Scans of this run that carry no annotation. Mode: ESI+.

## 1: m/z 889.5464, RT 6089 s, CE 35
551.4029 265
552.3806 391
553.4020 47
580.3856 25
584.4579 26
611.3775 615
612.3515 999
613.3290 106
862.6251 254
863.7504 46

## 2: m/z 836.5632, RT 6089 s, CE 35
313.2546 792
355.2368 999
394.2376 297
422.4025 573
471.5199 363
502.3564 330
539.2574 397
561.3771 494
593.7602 463
635.4007 297
642.4846 529
648.6671 363
651.6468 264
666.2216 462
719.4163 330
738.5096 398
777.8824 922
808.4991 428

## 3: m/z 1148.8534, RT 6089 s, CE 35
337.3367 58
352.9942 49
575.5686 186
617.4730 69
821.9570 67
839.3251 59
851.5776 999
875.3750 540
876.1165 72
887.5763 157
975.8964 72
980.4336 53
1073.9902 91
1088.9154 105
1089.8949 77
1095.9919 82
1102.1010 53
1113.5671 823

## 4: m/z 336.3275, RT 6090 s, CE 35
149.0770 49
156.1396 48
170.1396 53
175.0522 47
184.1704 47
189.1307 48
198.2141 78
205.1959 51
210.1993 51
212.1699 81
224.2049 54
226.2153 94
235.1570 61
252.2636 83
254.2274 87
266.2831 71
301.3675 999
318.8010 311

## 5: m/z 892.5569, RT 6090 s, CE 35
551.3782 164
552.3679 412
553.3877 378
554.3721 45
580.4014 29
581.4722 22
584.4098 29
585.3887 32
611.3979 299
612.3759 982
613.3355 999
614.3648 122
862.9810 37
863.6981 326
864.7905 59

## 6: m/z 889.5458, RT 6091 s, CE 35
551.4316 260
552.4243 399
553.5620 33
580.4661 27
584.4510 30
611.4051 601
612.3690 999
613.3651 75
862.0547 20
862.6797 242
863.7597 33

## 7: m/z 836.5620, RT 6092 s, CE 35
313.3147 515
399.4470 228
420.3511 257
439.3839 371
486.3314 486
512.4751 343
536.4472 429
539.4285 740
633.8491 372
635.8093 400
685.0904 314
689.6559 553
719.7534 371
775.9156 458
777.5873 999
782.9007 289
817.6600 884
818.3097 572

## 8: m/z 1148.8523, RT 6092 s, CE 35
409.4921 111
431.3192 104
485.4179 111
503.4429 187
575.6854 262
605.4684 111
668.4656 111
765.8983 153
851.3047 794
857.6454 97
874.5966 97
875.5092 160
1063.5847 125
1077.6331 97
1090.0017 152
1095.6487 221
1113.2072 200
1113.8479 999

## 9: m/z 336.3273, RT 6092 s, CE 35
149.0642 27
170.0110 28
184.1804 34
189.1738 31
198.1599 36
205.2143 24
212.2500 40
221.1393 26
224.2820 25
226.1964 46
235.2932 29
240.2731 61
252.2104 33
254.3194 37
266.2335 29
280.2620 28
301.2758 414
319.3318 999

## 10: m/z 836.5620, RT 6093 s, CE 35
331.8400 39
337.3764 458
425.7288 68
471.1566 69
486.3417 39
539.2914 999
540.5255 161
563.3425 249
575.6354 779
576.7665 49
581.9046 49
622.2328 103
674.6328 49
772.5556 54
801.5303 205
818.8672 151
819.6525 177
820.5680 69

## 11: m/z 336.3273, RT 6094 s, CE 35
135.0253 26
163.1628 25
184.1431 21
189.1805 24
193.1809 21
198.2083 31
205.1719 24
212.2025 38
221.1266 21
226.2088 44
240.2422 52
252.2840 29
254.2684 31
280.2896 36
301.3264 414
319.3130 999

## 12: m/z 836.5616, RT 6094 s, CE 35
313.2790 994
321.3586 88
337.1765 152
355.4061 96
506.7413 65
539.3808 999
540.6665 63
563.3538 383
575.5811 837
600.4832 55
608.3950 63
701.8760 58
773.4404 71
777.8366 75
780.0742 85
795.4343 58
801.6125 183
819.5029 79

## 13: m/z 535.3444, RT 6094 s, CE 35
181.1208 98
194.9698 72
207.1048 336
229.2028 84
341.2534 999
343.2261 190
345.2108 79
355.1700 144
367.4248 187
369.4183 99
373.1913 101
381.2122 112
382.2501 181
383.3594 211
439.2482 142
502.4448 59
517.3892 387
518.4044 57

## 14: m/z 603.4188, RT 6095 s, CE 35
205.1584 59
327.3383 48
343.4039 70
370.3814 51
409.3428 728
410.3733 779
433.4971 56
451.3624 73
470.4756 46
488.2475 55
540.1529 65
554.9960 61
560.3840 55
569.5530 123
572.7043 43
576.5024 150
585.5344 552
586.5378 999

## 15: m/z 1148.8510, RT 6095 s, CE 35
337.4118 75
338.3891 44
503.3070 34
575.5259 232
576.5325 253
626.4653 33
748.5584 46
778.5411 72
840.3945 35
851.6974 609
852.5826 816
875.4580 218
876.4733 349
877.6320 34
888.5900 390
1078.7467 101
1096.5854 195
1114.7234 999

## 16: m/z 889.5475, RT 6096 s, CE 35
550.6949 118
551.4257 459
579.3798 31
583.4416 38
609.6052 31
610.5574 261
611.3960 999
860.8162 34
861.6915 188

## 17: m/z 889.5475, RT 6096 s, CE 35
551.4334 397
552.4253 61
579.4615 26
583.4501 28
611.3129 999
612.3195 139
861.6776 155
862.7544 43

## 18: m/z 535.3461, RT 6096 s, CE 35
177.1107 157
207.1826 387
220.9589 91
284.3562 237
315.3457 105
341.2278 999
343.2213 347
345.1946 157
367.4177 229
381.2857 171
382.3098 248
383.3364 165
421.3932 107
451.5536 96
489.2953 91
507.3408 139
517.4949 606
518.3571 224

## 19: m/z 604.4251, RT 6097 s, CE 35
345.2622 62
346.0234 40
409.4061 291
410.2873 578
426.6987 33
427.7082 39
428.7783 32
446.4879 46
448.4961 67
450.7870 89
452.3743 71
484.7713 39
569.3777 35
573.0934 74
576.6165 68
585.5708 472
586.5452 999
587.6484 56

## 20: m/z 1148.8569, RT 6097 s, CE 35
337.3381 94
575.3876 157
576.3535 277
649.6048 36
777.2780 64
778.3705 118
851.5431 424
852.5791 797
858.5006 62
875.7231 93
876.5433 189
887.7573 29
888.6904 270
890.1564 39
1078.6987 64
1096.7461 270
1114.5991 999
1132.5425 45

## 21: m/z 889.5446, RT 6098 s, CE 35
550.5641 97
551.3829 471
579.3873 27
583.4855 37
609.5775 32
610.5439 257
611.3873 999
860.8555 38
861.6662 188

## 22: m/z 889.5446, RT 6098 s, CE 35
551.3609 413
552.3509 87
579.3392 26
583.3983 28
611.3163 999
612.3304 185
861.6768 149
862.7568 48

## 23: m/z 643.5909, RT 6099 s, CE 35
284.3079 130
377.3437 144
387.2234 202
390.2419 118
394.9620 150
413.2780 417
482.3694 144
491.3579 176
513.3116 131
519.5491 189
565.2977 123
571.4904 127
573.8839 117
597.5230 156
607.6223 117
611.2565 169
625.4919 999
626.5561 624

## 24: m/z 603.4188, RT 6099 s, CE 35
205.2178 20
345.2984 43
409.3087 999
425.3253 26
477.2598 28
571.4624 25
584.8613 161
585.5351 572

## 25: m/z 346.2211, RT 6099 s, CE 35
158.0364 112
166.0696 125
172.1350 149
186.1563 254
200.0461 460
206.1359 134
208.1426 314
214.1362 262
222.0602 142
234.2241 140
246.1273 840
247.0952 164
248.0988 410
256.3182 108
262.2348 147
284.2374 108
285.2240 196
298.3459 999

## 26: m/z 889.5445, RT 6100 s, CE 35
550.4288 73
551.3895 508
579.4534 31
583.4775 41
609.5754 38
610.6030 290
611.3615 999
860.9299 42
861.8104 189

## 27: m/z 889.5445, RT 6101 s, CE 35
551.3752 409
552.3703 72
579.3324 26
583.4535 29
611.3243 999
612.3259 163
861.7100 157
862.7640 46

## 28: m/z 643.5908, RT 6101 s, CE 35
222.0804 74
391.2830 77
413.0109 88
433.2827 123
505.7417 62
516.4579 58
548.7349 55
554.1912 51
583.6976 138
584.4717 58
594.7191 87
597.7275 101
606.9714 105
608.6678 69
611.7594 113
613.2051 54
625.5136 999
626.5980 130

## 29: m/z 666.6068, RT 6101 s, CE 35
389.3421 195
415.2955 102
439.4045 618
457.4539 111
525.5851 106
544.4607 93
591.7297 84
596.7986 110
607.3289 278
617.6866 169
624.6109 93
633.4525 107
635.4630 141
639.5665 97
648.7631 625
649.5685 999
650.6360 114
658.0087 133

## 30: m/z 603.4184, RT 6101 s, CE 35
202.1238 20
312.2975 26
328.2729 30
348.2020 27
349.9049 21
360.2842 22
378.2919 22
398.9889 21
409.3502 999
424.2114 23
429.4953 37
473.1021 26
477.3668 78
508.6168 21
526.6960 23
567.5167 80
585.0340 266
585.6386 753

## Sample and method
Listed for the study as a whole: Petroselinum crispum, blank sample
Mass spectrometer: LTQ-FT (Thermo Fisher Scientific)
Run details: treatment: cultivation shelf grown; tissue: root; cultivar: Paramount
Project: LC-MS analysis of parsley
Accession: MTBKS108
